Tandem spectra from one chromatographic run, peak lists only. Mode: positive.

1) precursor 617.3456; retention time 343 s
MZ Int.
558.016 41
540.007 178
477.992 53
475.997 28
393.970 31
367.158 28
328.171 39
327.168 323
326.155 23
325.153 192
316.172 161
315.168 999
314.156 40
313.152 384
203.088 55
202.085 639
180.102 165
148.075 115

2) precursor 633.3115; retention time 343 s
MZ Int.
512.230 92
511.230 117
510.225 489
508.209 175
457.217 133
456.217 356
454.202 182
385.149 147
368.162 161
367.155 999
366.140 106
365.133 213
350.151 105
349.145 802
347.127 232
331.133 422
329.123 98
180.101 156

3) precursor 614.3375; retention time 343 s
MZ Int.
511.216 44
510.983 42
510.230 270
456.210 51
367.152 36
327.167 412
326.159 103
325.155 616
315.168 999
313.152 386
306.192 49
305.186 353
304.167 38
303.168 68
202.084 228
181.103 89
180.103 845
83.086 35

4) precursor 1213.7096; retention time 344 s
MZ Int.
621.354 39
620.351 319
619.347 999
618.330 63
617.332 217
616.326 38
615.315 53

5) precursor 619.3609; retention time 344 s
MZ Int.
617.330 36
558.014 79
540.005 224
477.988 82
475.994 46
455.986 37
393.972 30
349.148 25
328.171 64
327.169 310
325.152 29
316.171 195
315.169 999
313.152 50
203.089 56
202.085 539
180.102 112
148.073 105

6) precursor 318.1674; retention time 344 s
MZ Int.
313.122 22
243.073 24
242.071 164
240.057 35
225.062 23
224.059 206
207.054 33
206.051 236
204.034 27
181.106 117
180.102 999
164.038 21
162.090 24
138.090 52
83.085 26

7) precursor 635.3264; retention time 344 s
MZ Int.
512.231 85
511.232 241
510.226 763
466.231 74
457.225 215
456.217 480
454.205 63
403.154 91
385.147 210
368.158 218
367.154 999
365.139 66
361.147 107
350.148 225
349.145 993
332.134 147
331.133 380
180.103 204

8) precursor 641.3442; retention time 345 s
MZ Int.
622.332 199
621.326 423
619.311 70
516.242 94
514.223 136
496.242 82
460.204 85
367.155 63
355.165 150
350.145 97
349.154 242
338.154 108
337.151 999
316.174 63
315.172 164
224.066 631
212.066 127
180.102 137

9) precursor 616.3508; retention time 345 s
MZ Int.
511.238 22
510.222 22
456.215 24
367.151 28
328.176 67
327.169 489
325.151 112
316.171 140
315.168 999
314.159 39
313.154 109
305.186 71
202.085 207
181.109 40
180.102 267
148.076 32

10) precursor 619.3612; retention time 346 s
MZ Int.
558.018 186
541.009 71
540.006 766
477.990 251
475.993 96
455.984 132
415.969 58
413.978 108
393.970 197
351.956 52
331.956 55
327.167 218
316.170 162
315.168 999
289.944 51
203.090 59
202.084 543
148.074 95

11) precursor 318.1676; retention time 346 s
MZ Int.
258.063 37
254.069 68
243.074 41
242.073 171
240.059 36
224.060 118
222.046 34
218.052 35
210.048 39
206.049 168
200.063 39
181.106 51
180.102 999
138.090 59
135.117 32

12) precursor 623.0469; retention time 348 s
MZ Int.
558.017 361
541.015 123
540.005 999
478.986 51
477.989 339
475.996 187
457.986 63
455.987 125
415.973 114
413.977 103
393.970 147
373.965 46
353.957 49
351.962 94
331.954 100
274.933 48

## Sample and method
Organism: Homo sapiens
MS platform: maXis
Preparation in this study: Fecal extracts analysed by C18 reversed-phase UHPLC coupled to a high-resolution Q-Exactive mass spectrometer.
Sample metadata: material: feces; clinical group: Crohn's disease
Data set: IBD Severity Part 2 Human Samples
Keywords: Human, IBD, Fecal, Serum
MassIVE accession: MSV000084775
